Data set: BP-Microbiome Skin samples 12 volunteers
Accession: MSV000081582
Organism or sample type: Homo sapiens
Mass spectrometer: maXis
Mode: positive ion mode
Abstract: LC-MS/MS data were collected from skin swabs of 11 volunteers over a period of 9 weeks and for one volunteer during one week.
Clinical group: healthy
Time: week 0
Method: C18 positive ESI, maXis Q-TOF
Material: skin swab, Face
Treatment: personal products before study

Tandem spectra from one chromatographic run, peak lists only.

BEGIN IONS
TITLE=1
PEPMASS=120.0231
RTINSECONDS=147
84.958 46
97.028 100
116.004 42
120.024 51
END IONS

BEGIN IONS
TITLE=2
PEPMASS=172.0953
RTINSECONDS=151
98.094 30
109.955 17
111.071 30
128.110 16
131.976 27
148.972 14
149.006 19
153.091 26
155.115 37
172.097 100
END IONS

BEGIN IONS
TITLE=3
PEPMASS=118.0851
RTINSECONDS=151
94.993 11
99.042 17
100.021 19
100.950 14
118.084 100
END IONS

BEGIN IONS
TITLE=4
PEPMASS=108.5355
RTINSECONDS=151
86.007 94
87.004 100
87.024 29
87.040 34
90.962 55
98.018 91
99.028 27
106.036 92
106.959 26
END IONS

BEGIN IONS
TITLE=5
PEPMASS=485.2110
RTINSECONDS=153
163.055 34
172.094 33
177.215 36
194.080 33
219.066 33
254.103 100
309.222 37
329.996 38
367.043 38
462.206 38
END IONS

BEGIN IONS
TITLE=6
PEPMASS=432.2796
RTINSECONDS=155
89.059 76
133.083 84
177.112 42
221.142 50
265.178 60
316.907 38
334.722 41
415.255 100
416.263 46
432.285 97
END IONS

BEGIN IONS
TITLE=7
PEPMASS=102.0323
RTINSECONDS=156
81.013 74
84.955 58
85.025 71
88.022 100
90.878 25
END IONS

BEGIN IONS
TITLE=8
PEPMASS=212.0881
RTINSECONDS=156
99.046 84
130.087 98
149.062 67
174.986 84
176.932 70
194.942 89
195.073 97
195.132 97
196.098 100
212.085 76
END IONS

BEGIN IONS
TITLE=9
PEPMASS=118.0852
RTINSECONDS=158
113.061 3
113.964 34
118.085 100
END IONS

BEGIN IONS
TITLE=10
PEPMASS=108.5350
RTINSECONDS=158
87.004 100
92.969 18
95.981 100
97.933 24
98.012 73
99.954 36
END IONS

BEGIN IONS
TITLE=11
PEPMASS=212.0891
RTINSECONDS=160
84.939 54
130.087 100
134.106 43
153.086 47
167.072 51
186.962 47
193.117 50
193.955 61
195.130 44
212.088 77
END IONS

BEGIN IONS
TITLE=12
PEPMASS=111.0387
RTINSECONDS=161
87.001 99
88.028 90
97.026 100
99.012 100
99.034 99
100.093 21
END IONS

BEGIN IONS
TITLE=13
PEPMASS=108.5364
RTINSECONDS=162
87.000 53
90.945 100
97.030 36
97.986 56
104.035 39
END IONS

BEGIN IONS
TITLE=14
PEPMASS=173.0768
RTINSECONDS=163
87.046 52
95.086 48
98.990 33
114.091 50
131.973 40
141.035 43
153.049 54
155.953 51
157.087 35
173.080 100
END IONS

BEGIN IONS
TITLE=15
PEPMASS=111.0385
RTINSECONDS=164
79.018 41
87.004 32
96.006 34
97.028 44
99.010 100
100.033 27
104.872 9
END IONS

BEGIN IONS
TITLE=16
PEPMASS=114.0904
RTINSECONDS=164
94.047 39
96.967 36
114.088 100
END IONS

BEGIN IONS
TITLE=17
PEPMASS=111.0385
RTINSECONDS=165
79.016 53
88.022 50
88.114 28
91.108 24
99.012 100
99.103 14
100.031 44
108.019 63
108.959 46
111.041 50
END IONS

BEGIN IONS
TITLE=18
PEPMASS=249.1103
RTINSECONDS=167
141.063 70
145.046 72
157.042 88
159.079 72
207.134 96
218.076 68
221.051 72
231.063 68
231.096 100
231.115 70
END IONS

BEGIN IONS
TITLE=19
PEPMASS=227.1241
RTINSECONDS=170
84.093 42
99.115 37
114.094 45
168.113 47
194.961 47
204.994 48
209.151 69
212.939 46
215.062 38
227.121 100
END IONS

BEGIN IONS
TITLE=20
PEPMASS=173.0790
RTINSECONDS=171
76.939 27
129.896 27
133.044 25
137.017 31
143.006 30
149.942 29
155.075 22
157.050 30
157.082 6
173.078 100
END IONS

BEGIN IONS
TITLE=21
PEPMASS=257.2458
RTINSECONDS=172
81.069 86
147.078 83
175.101 69
176.094 100
180.036 91
181.156 74
183.944 52
197.010 45
220.100 71
239.165 79
END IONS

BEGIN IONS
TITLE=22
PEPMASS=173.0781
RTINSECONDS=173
84.959 47
101.056 25
111.039 43
133.924 37
143.065 37
156.957 37
157.052 30
173.080 100
END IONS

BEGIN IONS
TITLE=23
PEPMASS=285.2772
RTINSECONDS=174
89.062 56
129.998 44
143.091 48
214.931 44
226.110 44
231.205 49
243.240 47
249.076 53
255.022 52
285.277 100
END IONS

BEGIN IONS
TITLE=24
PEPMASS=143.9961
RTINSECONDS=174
88.950 55
100.029 69
103.954 50
115.044 44
125.990 100
134.041 100
143.994 44
END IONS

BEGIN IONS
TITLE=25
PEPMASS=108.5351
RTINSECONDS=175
87.005 74
88.022 89
90.946 15
97.130 58
105.015 100
106.887 38
END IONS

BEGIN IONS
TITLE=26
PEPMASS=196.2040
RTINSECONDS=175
114.124 12
133.097 10
137.131 10
144.962 13
145.041 11
153.946 7
171.943 9
176.948 7
177.032 16
196.206 100
END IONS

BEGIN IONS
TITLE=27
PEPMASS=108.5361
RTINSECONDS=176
87.007 100
89.952 28
98.012 68
END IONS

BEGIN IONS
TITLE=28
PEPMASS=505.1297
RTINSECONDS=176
177.114 28
243.129 29
291.087 27
362.699 24
365.088 29
401.117 28
439.703 34
460.976 26
472.188 26
505.126 100
END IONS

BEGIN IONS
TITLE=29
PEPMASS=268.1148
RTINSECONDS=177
95.082 28
97.026 31
144.059 29
167.144 32
172.094 99
179.107 28
186.109 48
247.116 37
249.114 57
268.115 100
END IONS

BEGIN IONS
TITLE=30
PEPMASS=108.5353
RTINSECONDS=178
87.005 49
90.946 72
96.012 100
97.990 59
106.028 57
END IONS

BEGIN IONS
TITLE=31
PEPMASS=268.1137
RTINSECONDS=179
87.046 23
101.057 24
102.062 16
111.119 17
186.113 26
209.099 16
215.036 20
248.026 16
248.997 17
268.112 100
END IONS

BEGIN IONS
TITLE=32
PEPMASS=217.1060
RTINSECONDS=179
89.057 20
131.082 18
155.072 37
159.066 23
162.077 24
173.076 12
180.186 20
192.963 15
212.951 16
217.104 100
END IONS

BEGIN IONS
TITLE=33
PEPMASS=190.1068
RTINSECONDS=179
130.084 84
131.091 42
141.047 36
149.954 39
163.085 34
167.994 34
168.073 38
169.057 37
170.059 41
190.108 100
END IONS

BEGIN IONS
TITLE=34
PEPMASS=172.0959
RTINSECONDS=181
87.042 94
141.974 100
155.122 96
159.998 86
162.001 78
END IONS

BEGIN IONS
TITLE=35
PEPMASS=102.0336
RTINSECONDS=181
79.016 100
88.020 40
97.028 48
END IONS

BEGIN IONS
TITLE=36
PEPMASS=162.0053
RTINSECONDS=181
106.083 85
107.072 100
113.962 70
116.068 96
125.988 76
128.056 83
139.978 72
147.073 80
160.030 83
162.005 96
END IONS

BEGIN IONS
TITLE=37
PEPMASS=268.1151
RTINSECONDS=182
87.042 100
95.049 71
123.118 41
157.052 43
186.115 89
187.115 59
195.172 39
237.137 50
237.158 44
268.113 76
END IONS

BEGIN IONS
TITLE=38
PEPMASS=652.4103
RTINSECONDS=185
133.081 78
175.091 29
237.015 32
239.854 36
354.133 41
394.250 30
571.311 33
635.376 36
636.401 29
652.420 100
END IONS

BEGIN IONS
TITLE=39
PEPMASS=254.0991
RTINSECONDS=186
121.031 29
123.122 31
149.093 26
172.095 53
194.077 27
213.918 27
216.795 30
218.167 34
239.152 35
254.101 100
END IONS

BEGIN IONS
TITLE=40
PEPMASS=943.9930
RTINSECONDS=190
295.086 29
312.105 35
347.176 34
415.156 38
547.179 33
561.159 27
662.157 28
754.114 44
940.971 33
943.994 100
END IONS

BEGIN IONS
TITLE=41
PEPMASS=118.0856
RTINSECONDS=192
96.044 18
99.046 34
99.954 24
118.085 100
END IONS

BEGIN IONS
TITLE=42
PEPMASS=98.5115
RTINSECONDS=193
79.020 89
87.003 100
88.022 72
END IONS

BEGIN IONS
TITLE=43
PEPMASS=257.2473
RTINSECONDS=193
103.074 76
123.117 76
127.147 65
153.133 100
165.089 86
198.021 65
199.959 71
205.085 28
211.127 74
239.146 40
END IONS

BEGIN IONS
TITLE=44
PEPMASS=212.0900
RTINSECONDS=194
93.072 54
97.992 70
130.091 58
131.969 56
133.967 91
133.988 100
154.971 54
167.108 63
194.939 96
195.122 59
END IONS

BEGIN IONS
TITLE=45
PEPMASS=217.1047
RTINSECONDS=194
85.039 50
156.950 47
177.978 31
179.991 32
198.956 34
199.077 29
201.076 48
217.102 100
END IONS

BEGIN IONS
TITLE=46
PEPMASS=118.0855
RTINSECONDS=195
88.046 23
118.085 100
END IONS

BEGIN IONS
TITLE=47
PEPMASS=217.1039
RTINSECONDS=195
111.043 31
127.120 11
144.099 41
158.000 35
173.079 37
176.102 29
181.118 28
197.999 15
215.019 9
217.104 100
END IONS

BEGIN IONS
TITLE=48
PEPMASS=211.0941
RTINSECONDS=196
107.080 75
130.087 91
151.105 68
155.985 100
184.160 80
191.964 68
193.009 61
193.880 61
194.155 76
195.117 76
END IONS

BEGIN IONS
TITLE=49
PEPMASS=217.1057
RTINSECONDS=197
94.040 34
95.900 27
107.085 28
119.088 30
145.108 40
158.082 26
173.082 35
176.945 26
183.098 28
217.102 100
END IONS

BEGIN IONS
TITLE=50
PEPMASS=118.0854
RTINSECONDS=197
113.955 10
118.085 100
END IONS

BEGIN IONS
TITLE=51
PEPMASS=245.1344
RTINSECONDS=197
82.027 76
121.100 64
126.051 64
128.056 65
157.082 71
172.089 77
176.094 85
186.121 96
198.987 63
224.067 100
END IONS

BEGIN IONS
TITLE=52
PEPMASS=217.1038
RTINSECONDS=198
93.071 23
97.988 20
107.085 26
117.073 22
117.915 22
173.090 23
176.977 22
186.039 22
198.150 16
217.104 100
END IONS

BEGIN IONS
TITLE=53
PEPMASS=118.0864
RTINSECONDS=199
101.024 24
118.088 100
END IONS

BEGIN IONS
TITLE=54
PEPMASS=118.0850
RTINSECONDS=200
79.016 27
95.509 21
99.529 3
107.519 24
118.086 100
END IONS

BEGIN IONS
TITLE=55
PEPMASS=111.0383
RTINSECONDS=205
79.018 49
87.004 70
88.021 100
96.102 12
97.027 50
97.118 48
99.013 54
100.025 38
END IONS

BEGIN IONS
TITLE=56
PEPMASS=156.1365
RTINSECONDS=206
95.086 80
95.970 78
131.034 100
138.001 56
143.992 86
151.962 77
END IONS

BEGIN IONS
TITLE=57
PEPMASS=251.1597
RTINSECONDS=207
97.097 25
118.088 27
133.965 25
135.100 29
160.109 23
193.051 24
200.100 23
212.044 25
231.980 23
251.159 100
END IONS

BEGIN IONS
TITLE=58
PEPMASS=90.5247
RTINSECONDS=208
79.018 63
88.022 100
END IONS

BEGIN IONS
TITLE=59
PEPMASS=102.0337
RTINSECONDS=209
84.959 67
88.025 100
97.026 75
100.041 79
END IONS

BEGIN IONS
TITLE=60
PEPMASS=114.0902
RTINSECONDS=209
90.789 38
103.509 80
114.091 100
END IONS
